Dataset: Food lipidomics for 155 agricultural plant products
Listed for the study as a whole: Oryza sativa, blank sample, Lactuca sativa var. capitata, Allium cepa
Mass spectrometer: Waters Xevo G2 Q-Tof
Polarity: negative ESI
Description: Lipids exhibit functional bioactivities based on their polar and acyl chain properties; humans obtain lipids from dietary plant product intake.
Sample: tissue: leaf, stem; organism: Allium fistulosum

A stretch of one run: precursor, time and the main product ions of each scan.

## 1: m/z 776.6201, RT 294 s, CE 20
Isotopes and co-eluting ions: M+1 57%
110.9847 ... 500
776.6202 ... 1000

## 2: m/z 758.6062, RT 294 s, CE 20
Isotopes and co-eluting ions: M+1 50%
110.9837 ... 422
255.2344 ... 21
758.6104 ... 1000

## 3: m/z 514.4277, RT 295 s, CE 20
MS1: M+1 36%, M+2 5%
136.0302 ... 95
136.0415 ... 434
377.3773 ... 458
378.3815 ... 184
470.4352 ... 1000
471.4391 ... 432
472.4315 ... 158
514.4236 ... 822

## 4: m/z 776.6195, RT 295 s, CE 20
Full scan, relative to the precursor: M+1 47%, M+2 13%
110.9851 ... 392
768.1151 ... 17
776.6226 ... 1000

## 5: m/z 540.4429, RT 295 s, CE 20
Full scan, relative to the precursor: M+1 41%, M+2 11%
136.0334 ... 600
136.0412 ... 327
264.2388 ... 83
294.7436 ... 92
332.2987 ... 120
403.3336 ... 391
403.3930 ... 535
404.4002 ... 209
479.4453 ... 77
496.4544 ... 1000
497.3969 ... 55
497.4424 ... 183
497.4690 ... 183
498.4581 ... 138

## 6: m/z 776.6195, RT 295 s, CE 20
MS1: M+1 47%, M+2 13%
110.9852 ... 436
111.0723 ... 34
776.6161 ... 1000

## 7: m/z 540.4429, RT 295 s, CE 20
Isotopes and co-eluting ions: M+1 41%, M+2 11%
136.0442 ... 579
140.9039 ... 57
202.1342 ... 49
403.3965 ... 59
404.4045 ... 67
423.4415 ... 114
496.4230 ... 94
496.4568 ... 1000
497.4496 ... 382
498.4749 ... 116

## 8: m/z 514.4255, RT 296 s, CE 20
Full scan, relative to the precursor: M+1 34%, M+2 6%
136.0429 ... 434
377.3864 ... 361
378.3882 ... 107
470.4333 ... 593
471.4423 ... 270
514.4289 ... 1000

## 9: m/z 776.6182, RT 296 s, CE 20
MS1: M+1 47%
110.9858 ... 542
776.6232 ... 1000

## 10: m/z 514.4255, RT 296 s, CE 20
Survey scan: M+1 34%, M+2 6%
136.0405 ... 310
356.3092 ... 29
377.3823 ... 320
378.3832 ... 122
379.3708 ... 23
470.4348 ... 566
471.4401 ... 267
472.4487 ... 50
503.7436 ... 24
514.4260 ... 1000

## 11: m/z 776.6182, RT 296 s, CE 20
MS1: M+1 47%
110.9845 ... 376
776.6202 ... 1000

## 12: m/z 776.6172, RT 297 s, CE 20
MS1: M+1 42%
110.9848 ... 708
776.6158 ... 1000

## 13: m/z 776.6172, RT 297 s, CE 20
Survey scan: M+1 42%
110.9843 ... 370
243.1396 ... 29
392.2819 ... 16
776.6122 ... 1000

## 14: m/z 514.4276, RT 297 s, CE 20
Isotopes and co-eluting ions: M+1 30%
136.0419 ... 241
137.0460 ... 129
374.8881 ... 38
376.3539 ... 37
377.3767 ... 385
378.3734 ... 62
396.4001 ... 57
433.8549 ... 50
470.4405 ... 643
471.4410 ... 278
471.4939 ... 33
472.4408 ... 30
514.4327 ... 1000

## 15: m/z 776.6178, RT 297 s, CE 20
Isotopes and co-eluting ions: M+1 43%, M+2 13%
110.9860 ... 500
776.6130 ... 1000

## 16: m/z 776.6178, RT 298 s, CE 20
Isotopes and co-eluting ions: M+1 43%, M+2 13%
110.9830 ... 468
202.0906 ... 35
721.5587 ... 32
776.6248 ... 1000

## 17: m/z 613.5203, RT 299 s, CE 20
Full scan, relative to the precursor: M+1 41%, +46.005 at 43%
453.5112 ... 69
493.4634 ... 1000
494.4645 ... 397
495.4599 ... 92

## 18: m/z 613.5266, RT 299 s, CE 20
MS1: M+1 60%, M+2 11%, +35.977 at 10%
493.4645 ... 1000
494.4679 ... 256

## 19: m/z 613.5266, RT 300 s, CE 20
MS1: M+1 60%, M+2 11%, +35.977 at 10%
493.4651 ... 1000
494.4703 ... 422

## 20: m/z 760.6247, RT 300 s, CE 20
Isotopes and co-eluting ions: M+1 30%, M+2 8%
110.9844 ... 422
111.0730 ... 38
728.6223 ... 36
760.6228 ... 1000

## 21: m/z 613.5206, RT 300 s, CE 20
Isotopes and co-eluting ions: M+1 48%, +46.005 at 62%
493.4654 ... 1000
494.4250 ... 49
494.4644 ... 684
495.4725 ... 171

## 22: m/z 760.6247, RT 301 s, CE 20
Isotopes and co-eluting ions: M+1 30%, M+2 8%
110.9860 ... 548
111.0382 ... 28
760.6225 ... 1000

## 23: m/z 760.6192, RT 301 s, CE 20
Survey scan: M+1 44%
110.9875 ... 295
760.6236 ... 1000

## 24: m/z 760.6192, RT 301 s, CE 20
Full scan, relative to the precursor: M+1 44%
110.9861 ... 261
111.9968 ... 13
413.4662 ... 18
760.6233 ... 1000

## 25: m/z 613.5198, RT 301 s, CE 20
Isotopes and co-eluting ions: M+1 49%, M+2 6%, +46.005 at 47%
493.4625 ... 1000
494.4650 ... 444
495.4811 ... 52

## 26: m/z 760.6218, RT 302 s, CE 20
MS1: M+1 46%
110.9844 ... 303
760.6215 ... 1000

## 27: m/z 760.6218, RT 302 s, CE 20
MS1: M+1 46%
110.9857 ... 323
385.0071 ... 55
760.6224 ... 1000

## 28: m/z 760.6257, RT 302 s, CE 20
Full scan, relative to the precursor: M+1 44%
110.9859 ... 294
111.0431 ... 12
166.0206 ... 16
402.0101 ... 13
402.1441 ... 19
760.6273 ... 1000

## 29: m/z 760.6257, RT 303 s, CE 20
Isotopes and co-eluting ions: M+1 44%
110.9644 ... 11
110.9860 ... 281
760.6246 ... 1000

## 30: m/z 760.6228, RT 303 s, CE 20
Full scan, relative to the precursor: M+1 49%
110.9850 ... 367
760.6204 ... 1000

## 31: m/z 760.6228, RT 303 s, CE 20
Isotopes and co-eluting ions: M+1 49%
110.9856 ... 354
111.0888 ... 36
760.6236 ... 1000

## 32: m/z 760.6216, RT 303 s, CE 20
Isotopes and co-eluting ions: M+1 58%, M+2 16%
110.9861 ... 285
760.6240 ... 1000

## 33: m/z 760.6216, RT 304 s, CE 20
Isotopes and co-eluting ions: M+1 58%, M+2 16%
110.9855 ... 259
360.2516 ... 12
410.2769 ... 15
760.6237 ... 1000

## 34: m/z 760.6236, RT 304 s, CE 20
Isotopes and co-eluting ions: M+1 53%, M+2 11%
110.9851 ... 373
760.6223 ... 1000

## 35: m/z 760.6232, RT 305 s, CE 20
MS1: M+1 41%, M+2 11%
110.9843 ... 322
760.6235 ... 1000

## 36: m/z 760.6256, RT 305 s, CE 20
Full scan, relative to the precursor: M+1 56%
110.9849 ... 264
760.6249 ... 1000

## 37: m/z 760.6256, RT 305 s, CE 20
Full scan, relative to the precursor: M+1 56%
110.9843 ... 315
410.2569 ... 20
748.4257 ... 17
760.6262 ... 1000

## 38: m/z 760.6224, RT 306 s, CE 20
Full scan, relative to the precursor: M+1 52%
110.9842 ... 219
122.0095 ... 42
158.9852 ... 9
191.9774 ... 14
760.6235 ... 1000

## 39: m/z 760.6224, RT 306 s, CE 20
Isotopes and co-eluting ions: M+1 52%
110.9864 ... 278
367.3653 ... 17
760.6237 ... 1000

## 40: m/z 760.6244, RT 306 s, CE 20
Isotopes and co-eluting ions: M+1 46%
109.0741 ... 19
110.9852 ... 284
268.3007 ... 12
410.2441 ... 14
631.3784 ... 44
760.6237 ... 1000

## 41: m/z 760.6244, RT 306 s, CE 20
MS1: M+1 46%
110.9850 ... 539
760.6234 ... 1000

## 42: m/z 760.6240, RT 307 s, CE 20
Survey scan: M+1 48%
110.9794 ... 138
110.9854 ... 414
149.0557 ... 37
269.9705 ... 21
515.4589 ... 23
760.6165 ... 1000

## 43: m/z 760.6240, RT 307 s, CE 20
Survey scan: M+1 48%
110.9813 ... 115
110.9891 ... 134
111.0131 ... 7
111.0627 ... 7
258.1486 ... 8
280.2945 ... 7
468.5733 ... 29
736.3620 ... 8
760.6313 ... 1000

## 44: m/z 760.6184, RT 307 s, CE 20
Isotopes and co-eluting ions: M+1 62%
110.9854 ... 309
185.0020 ... 18
410.2606 ... 31
617.8288 ... 42
627.5036 ... 16
760.6227 ... 1000

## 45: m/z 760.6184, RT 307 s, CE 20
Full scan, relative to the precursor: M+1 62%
110.9864 ... 348
153.0001 ... 77
614.1696 ... 21
717.3908 ... 24
760.6224 ... 1000

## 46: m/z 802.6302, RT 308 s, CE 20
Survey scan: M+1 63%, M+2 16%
110.9849 ... 457
255.2388 ... 26
279.2412 ... 24
742.5596 ... 34
743.5525 ... 22
802.6362 ... 1000

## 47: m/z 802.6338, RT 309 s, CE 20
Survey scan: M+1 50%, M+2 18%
110.9842 ... 442
110.9920 ... 180
258.2349 ... 37
744.5703 ... 22
802.6339 ... 1000

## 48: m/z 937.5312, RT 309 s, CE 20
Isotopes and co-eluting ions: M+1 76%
252.8030 ... 30
472.7405 ... 21
483.1868 ... 40
526.1769 ... 98
527.1844 ... 22
527.2213 ... 19
528.1713 ... 32
538.2230 ... 18
538.3674 ... 18
539.2143 ... 34
540.2033 ... 36
541.2125 ... 403
542.2084 ... 110
543.1931 ... 26
543.2203 ... 29
595.2052 ... 18
612.2286 ... 59
613.2191 ... 29
614.2325 ... 44
891.5443 ... 126
892.5179 ... 93
893.5328 ... 38
937.5345 ... 1000

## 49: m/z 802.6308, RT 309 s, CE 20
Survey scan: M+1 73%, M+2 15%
110.9846 ... 420
178.8358 ... 19
279.2405 ... 35
789.3444 ... 23
802.6367 ... 1000

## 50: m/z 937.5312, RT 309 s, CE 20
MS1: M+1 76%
526.1819 ... 115
527.1990 ... 44
528.2054 ... 44
536.2183 ... 14
537.2151 ... 22
538.2224 ... 13
539.1981 ... 17
540.2081 ... 61
541.2081 ... 320
542.2081 ... 109
543.2222 ... 44
612.2217 ... 58
613.2271 ... 46
614.2409 ... 34
891.5374 ... 112
892.5357 ... 67
893.5367 ... 29
937.5361 ... 1000

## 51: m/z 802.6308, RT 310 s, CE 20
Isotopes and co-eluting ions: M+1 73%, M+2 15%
110.9856 ... 359
111.9940 ... 26
255.2298 ... 19
279.2379 ... 15
380.9925 ... 51
742.5419 ... 27
802.6376 ... 1000
